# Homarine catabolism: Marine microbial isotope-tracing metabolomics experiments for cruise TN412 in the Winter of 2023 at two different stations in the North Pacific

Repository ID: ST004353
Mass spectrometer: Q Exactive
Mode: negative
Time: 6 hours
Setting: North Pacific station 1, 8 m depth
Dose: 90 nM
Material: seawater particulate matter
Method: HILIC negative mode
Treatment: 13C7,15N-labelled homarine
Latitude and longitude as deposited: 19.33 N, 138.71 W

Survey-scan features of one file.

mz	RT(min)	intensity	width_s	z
130.040	5.22	7.9e5	49	1
82.029	5.22	7.2e5	55	-
136.051	5.22	6.9e5	33	-
61.987	5.36	2.2e6	7	-
61.987	5.47	2.3e6	11	-
81.045	5.48	8.7e5	14	-
133.051	5.61	7.3e5	27	-
126.904	5.73	1.6e6	10	-
105.045	5.73	7.3e5	7	-
82.040	5.85	1.6e6	50	-
105.045	5.85	9.3e5	16	-
81.045	5.85	8.8e5	20	-
82.029	5.85	7.8e5	45	-
61.987	5.96	3.3e7	15	1
209.949	5.97	1.9e6	13	-
105.045	6.25	9.4e5	18	-
130.040	6.25	8.2e5	53	-
65.013	6.49	1.5e6	52	-
81.045	6.50	8.6e5	18	-
82.040	6.64	1.2e6	6	-
61.987	6.67	2.4e6	7	-
61.987	6.79	4.1e6	16	-
109.040	6.79	3.7e6	50	-
82.040	6.79	2.6e6	4	1
121.051	6.79	2.3e6	4	-
66.009	6.79	1.5e6	4	-
120.056	6.79	1.4e6	59	-
81.045	6.79	1.3e6	13	-
136.051	6.79	1.3e6	25	1
133.051	6.79	1.1e6	4	-
124.051	6.79	8.8e5	4	-
123.055	6.79	7.3e5	40	-
105.045	6.95	1.0e6	53	-
82.029	6.96	7.6e5	43	-
94.979	7.07	2.7e6	388	-
61.987	7.08	2.4e6	7	-
82.040	7.11	1.3e6	17	-
133.051	7.16	7.1e5	18	-
61.987	7.18	2.5e6	6	-
130.040	7.18	8.0e5	44	-
81.045	7.21	7.6e5	8	-
82.029	7.41	7.1e5	17	-
61.987	7.42	2.4e6	5	-
82.040	7.48	1.2e6	8	-
81.045	7.48	7.2e5	19	-
132.056	7.56	3.6e6	9	1
61.987	7.56	3.2e6	9	-
121.051	7.56	2.8e6	4	1
145.051	7.56	2.2e6	7	1
82.040	7.56	2.0e6	4	1
120.056	7.56	1.7e6	38	-
133.051	7.56	1.6e6	4	-
118.040	7.56	1.4e6	6	1
130.040	7.56	1.2e6	22	-
105.045	7.56	1.2e6	9	-
171.067	7.56	1.2e6	10	1
136.051	7.56	1.2e6	10	1
163.062	7.56	1.2e6	9	1
66.009	7.56	1.1e6	4	-
157.051	7.56	1.1e6	9	1
147.067	7.56	1.0e6	10	1
175.062	7.56	9.7e5	4	-
150.066	7.56	9.5e5	13	-
159.067	7.56	9.2e5	10	1
123.055	7.56	8.6e5	72	1
90.009	7.56	8.0e5	5	-
135.067	7.56	7.5e5	4	-
82.040	7.62	9.9e5	12	-
61.987	7.67	2.3e6	5	-
61.987	7.77	2.3e6	6	-
166.054	7.80	2.0e6	595	-
82.040	7.80	9.2e5	4	-
82.040	7.88	1.1e6	6	-
68.013	7.88	8.3e5	30	-
82.029	7.88	7.0e5	56	1
82.040	8.02	9.1e5	10	-
61.987	8.14	2.9e6	21	-
120.056	8.14	1.4e6	30	-
82.040	8.14	1.4e6	6	-
118.040	8.14	1.1e6	5	1
136.051	8.14	9.6e5	4	1
61.987	8.21	2.5e6	5	-
61.987	8.29	2.5e6	6	-
82.040	8.38	8.6e5	10	-
124.990	8.38	7.2e5	8	-
120.056	8.40	8.5e5	12	-
132.056	8.52	2.8e6	11	1
61.987	8.52	2.7e6	12	-
121.051	8.52	2.0e6	5	1
118.040	8.52	1.1e6	5	1
105.045	8.52	1.1e6	28	-
148.051	8.52	1.1e6	9	1
66.009	8.52	1.0e6	5	-
136.051	8.52	9.2e5	14	-
175.062	8.52	7.1e5	5	1
82.040	8.54	1.5e6	8	1
68.013	8.54	9.2e5	15	-
82.029	8.54	8.5e5	28	-
81.045	8.54	8.3e5	37	-
61.987	8.57	2.4e6	7	-
61.987	8.72	2.5e6	6	-
74.993	8.73	7.3e5	53	-
82.040	8.77	9.3e5	6	-
120.056	8.77	8.8e5	7	-
121.051	8.92	9.6e5	12	-
65.013	8.98	1.4e6	92	-
120.056	8.98	1.1e6	27	-
82.040	8.98	1.1e6	5	-
105.045	8.98	8.7e5	32	-
118.040	8.98	7.0e5	44	-
121.051	8.99	1.2e6	4	-
121.051	9.15	1.4e6	5	1
82.040	9.15	1.4e6	4	-
66.009	9.15	9.7e5	4	-
81.045	9.15	7.2e5	16	-
91.029	9.16	1.7e6	8	-
74.993	9.16	9.2e5	19	-
133.051	9.16	7.3e5	12	1
82.040	9.22	7.9e5	5	-
61.987	9.27	2.1e6	5	-
91.029	9.38	1.4e6	10	-
91.029	9.47	1.3e6	6	-
61.995	9.54	5.8e6	636	-
105.045	9.61	7.5e5	41	-
80.916	9.62	4.3e7	21	-
78.918	9.62	3.6e7	21	-
140.918	9.62	3.4e6	24	1
262.739	9.65	3.3e6	18	1
266.735	9.65	1.4e6	19	1
260.741	9.65	1.0e6	18	-
62.996	9.67	4.4e6	634	1
91.029	9.70	1.7e6	37	-
82.029	9.70	8.1e5	54	-
74.993	9.83	1.1e6	38	-
182.824	9.83	1.1e6	33	-
132.056	9.92	1.4e6	81	-
61.987	10.00	1.3e6	13	-
120.056	10.01	8.3e5	43	-
105.045	10.01	7.6e5	8	-
74.993	10.11	1.3e6	26	-
91.029	10.18	1.2e6	6	-
91.029	10.31	1.4e6	5	-
96.969	10.31	7.6e5	7	-
197.807	10.37	4.2e6	4	-
195.810	10.37	3.2e6	4	-
199.805	10.37	2.0e6	4	-
160.841	10.37	1.9e6	4	-
162.838	10.37	1.8e6	4	-
61.987	10.37	1.0e6	16	-
121.051	10.37	7.7e5	26	1
91.029	10.43	1.0e6	23	-
129.892	10.54	9.6e5	9	-
129.892	10.66	1.1e6	8	-
131.889	10.68	1.0e6	51	-
129.892	10.74	1.0e6	10	-
61.987	10.79	1.4e6	17	-
110.925	10.79	7.3e5	23	-
91.029	10.83	7.4e5	27	-
129.892	10.97	9.4e5	10	-
70.945	11.26	1.2e6	17	-
72.942	11.28	1.1e6	17	-
61.987	11.33	4.8e6	28	-
98.966	11.36	1.6e6	47	-
130.888	11.38	1.4e7	56	1
128.891	11.38	1.2e7	56	1
96.969	11.38	4.0e6	47	-
110.925	11.38	1.2e6	31	1
134.883	11.38	1.0e6	56	1
155.910	11.38	7.4e5	6	1
105.045	11.64	6.9e5	26	-
94.979	11.72	7.1e6	16	-
115.003	11.72	1.1e6	10	1
172.957	11.72	8.2e5	9	-
76.969	11.73	1.0e6	15	-
128.032	11.75	8.3e5	11	-
61.987	11.76	1.8e6	5	-
61.987	11.84	1.7e6	4	-
267.072	12.03	1.6e6	10	1
68.013	12.13	7.8e5	46	-
165.019	12.26	7.0e5	17	1
61.987	12.41	1.2e6	14	-
132.983	12.44	9.1e5	74	-
105.045	12.48	7.8e5	14	-
61.987	12.71	1.3e6	14	-
146.045	12.74	2.2e6	9	1
120.056	12.75	8.3e5	107	-
61.987	13.01	1.1e6	25	-
65.013	13.06	1.4e6	135	-
91.029	13.40	2.0e6	88	-
121.051	13.40	9.3e5	102	-
105.045	13.40	9.2e5	57	-
136.051	13.40	8.4e5	8	-
118.040	13.40	7.9e5	30	1
61.987	13.48	9.8e5	6	-
74.993	13.54	2.8e6	216	-
61.987	13.56	9.9e5	4	-
105.045	13.56	8.3e5	16	-
136.051	13.56	7.6e5	16	-
90.009	13.57	6.9e5	71	-
133.013	13.71	7.6e5	8	-
61.987	13.76	1.0e6	15	-
132.983	13.82	9.8e5	132	-
105.045	13.94	9.3e5	12	-
105.045	14.16	8.4e5	32	-
136.051	14.16	7.8e5	45	-
82.029	14.17	7.4e5	53	-
61.987	14.19	9.8e5	6	-
61.987	14.45	1.4e6	14	-
61.987	14.56	1.0e6	16	-
105.045	14.59	9.2e5	9	-
91.029	14.71	2.2e6	68	-
82.029	14.71	9.3e5	12	-
82.040	14.71	7.3e5	10	-
132.983	14.88	8.1e5	5	-
106.040	15.00	1.2e7	61	-
66.009	15.00	8.9e5	11	-
216.897	15.02	2.9e6	26	-
96.712	15.02	7.2e5	4	-
61.995	15.03	6.4e6	221	-
62.996	15.05	5.0e6	226	-
412.832	15.05	8.0e5	15	-
96.959	15.06	9.8e8	18	1
194.927	15.06	1.4e8	17	1
314.865	15.06	9.3e6	17	1
97.958	15.06	7.1e6	18	-
79.956	15.08	5.1e6	15	-
216.909	15.08	1.2e6	13	-
97.206	15.08	1.0e6	14	-
96.712	15.08	1.0e6	8	-
292.895	15.09	8.4e5	13	-
176.916	15.11	1.3e6	15	-
106.040	15.12	2.5e7	4	1
91.029	15.12	4.8e6	6	-
109.040	15.12	4.7e6	6	-
176.997	15.12	4.2e6	6	-
65.013	15.12	3.2e6	6	-
68.013	15.12	2.4e6	20	-
136.051	15.12	1.8e6	6	-
96.941	15.12	1.8e6	14	-
82.040	15.12	1.8e6	9	-
105.045	15.12	1.5e6	46	-
82.029	15.12	1.3e6	7	-
81.045	15.12	1.3e6	38	-
121.051	15.12	1.2e6	14	-
123.055	15.12	1.0e6	7	-
163.062	15.12	9.4e5	145	-
93.008	15.12	8.1e5	17	-
97.040	15.12	7.3e5	15	-
191.013	15.12	7.2e5	11	-
124.051	15.12	7.0e5	39	-
195.926	15.14	2.1e6	18	-
330.842	15.14	6.8e5	15	-
61.996	15.15	5.7e6	5	-
96.977	15.15	1.4e6	13	-
61.996	15.23	7.2e5	37	-
147.067	15.26	7.3e5	9	-
96.942	15.28	8.7e5	10	-
118.040	15.28	8.5e5	23	-
150.066	15.28	7.8e5	13	-
171.067	15.28	7.2e5	85	-
106.040	15.29	1.7e7	14	-
109.040	15.29	4.1e6	18	-
91.029	15.29	2.8e6	19	-
132.056	15.29	2.3e6	19	-
68.013	15.29	1.9e6	17	-
145.051	15.29	1.7e6	24	-
120.056	15.29	1.6e6	14	-
148.051	15.29	1.3e6	10	-
130.040	15.29	1.0e6	18	-
90.009	15.29	9.0e5	19	-
133.051	15.29	8.9e5	5	-
65.997	15.29	8.3e5	11	-
157.051	15.29	8.0e5	10	-
136.939	15.34	3.2e6	33	-
108.019	15.36	7.8e5	15	-
62.996	15.44	4.4e6	561	-
61.987	15.44	1.0e6	33	-
61.987	15.61	9.0e5	6	-
61.987	15.74	9.4e5	6	-
91.029	15.80	1.5e6	21	-
105.045	15.80	7.0e5	16	-
68.013	16.04	1.1e6	8	-
61.987	16.04	9.4e5	22	-
82.029	16.04	6.9e5	5	-
109.040	16.19	1.5e6	8	-
91.029	16.19	1.1e6	6	-
212.075	16.40	4.4e7	814	1
61.987	16.42	8.5e5	18	-
61.987	16.53	9.4e5	15	-
91.029	16.57	1.5e6	6	-
91.029	16.67	1.3e6	7	-
82.040	16.74	8.3e5	34	-
76.987	16.74	6.9e5	4	-
66.009	16.79	9.2e5	26	-
106.040	16.88	1.0e7	25	1
109.040	16.88	3.4e6	26	1
91.029	16.88	2.1e6	25	-
132.056	16.88	1.8e6	25	1
145.051	16.88	1.2e6	24	-
120.056	16.88	9.8e5	24	1
136.051	16.88	9.7e5	13	-
105.045	16.88	9.6e5	12	-
148.051	16.88	9.1e5	25	-
121.051	16.88	7.8e5	20	-
130.040	16.88	7.5e5	21	-
163.062	16.88	7.4e5	25	-
65.013	17.01	1.6e6	25	-
82.029	17.01	9.4e5	30	-
136.051	17.01	9.0e5	13	-
105.045	17.01	8.9e5	13	-
68.013	17.02	1.5e6	32	1
116.927	17.14	1.3e6	59	-
61.987	17.22	6.9e5	4	-
66.009	17.42	8.4e5	6	-
109.040	17.44	2.8e6	18	1
91.029	17.44	1.8e6	19	-
132.056	17.44	1.6e6	19	1
68.013	17.44	1.3e6	10	-
145.051	17.44	1.0e6	16	-
148.051	17.44	9.4e5	12	-
82.029	17.44	9.2e5	17	-
136.051	17.44	9.1e5	13	-
121.051	17.44	7.6e5	16	-
120.056	17.45	9.4e5	16	-
130.040	17.45	7.8e5	16	1
61.987	17.45	7.2e5	8	-
61.987	17.56	7.0e5	12	-
116.927	17.75	3.3e6	14	-
106.040	17.91	2.7e6	8	1
109.040	17.91	9.4e5	6	-
112.936	18.10	7.8e5	11	-
106.040	18.50	2.1e6	8	1
106.040	18.78	1.1e6	4	-
106.040	18.89	3.3e6	4	1
109.040	18.89	1.1e6	4	-
238.892	19.12	1.4e6	13	-
106.040	19.42	6.1e6	19	1
109.040	19.42	1.8e6	9	1
91.029	19.42	1.2e6	19	1
65.013	19.42	1.1e6	8	-
68.013	19.42	9.2e5	7	-
132.056	19.42	9.1e5	17	1
106.040	19.59	3.5e6	5	-
109.040	19.59	9.9e5	6	-
106.040	20.23	3.4e6	4	1
109.040	20.23	1.3e6	4	1
91.029	20.23	8.1e5	4	-
68.013	20.23	7.2e5	4	-
109.040	20.47	2.2e6	4	1
68.013	20.47	1.1e6	4	-
65.013	20.47	9.4e5	4	-
106.040	20.66	6.2e6	14	1
109.040	20.66	2.0e6	13	-
91.029	20.66	1.4e6	7	-
65.013	20.66	1.1e6	6	-
68.013	20.66	1.0e6	6	-
132.056	20.66	8.7e5	13	-
82.029	20.66	7.1e5	5	-
136.051	20.66	7.1e5	9	-
132.983	20.86	9.5e5	323	-
106.040	20.97	8.9e6	4	1
109.040	20.97	3.0e6	4	-
91.029	20.97	2.0e6	4	-
68.013	20.97	1.5e6	4	-
132.056	20.97	1.5e6	4	-
65.013	20.97	1.4e6	4	-
145.051	20.97	9.9e5	4	-
136.051	20.97	9.6e5	4	1
148.051	20.97	9.3e5	4	-
105.045	20.97	8.9e5	4	-
82.029	20.97	8.7e5	4	-
120.056	20.97	8.1e5	4	-
121.051	20.97	7.4e5	4	-
163.062	20.97	7.2e5	4	-
106.040	21.06	1.1e7	5	1
109.040	21.06	3.3e6	5	-
65.013	21.06	1.9e6	5	-
68.013	21.06	1.8e6	5	-
136.051	21.06	1.4e6	5	-
145.051	21.06	1.3e6	5	1
66.009	21.06	1.1e6	4	-
120.056	21.06	1.0e6	5	-
105.045	21.06	1.0e6	5	-
82.029	21.06	9.9e5	3	-
130.040	21.06	8.6e5	5	-
90.009	21.06	7.9e5	5	-
91.029	21.08	2.2e6	5	1
132.056	21.08	1.8e6	5	1
148.051	21.08	1.2e6	5	-
163.062	21.08	8.9e5	4	1
121.051	21.08	8.9e5	5	-
118.040	21.08	7.0e5	5	-
109.040	21.17	3.3e6	4	-
136.051	21.17	1.1e6	4	-
148.051	21.17	1.0e6	4	-
163.062	21.17	8.5e5	4	-
121.051	21.17	7.2e5	4	-
106.040	21.25	9.7e6	5	1
109.040	21.25	3.1e6	5	1
91.029	21.25	2.0e6	5	-
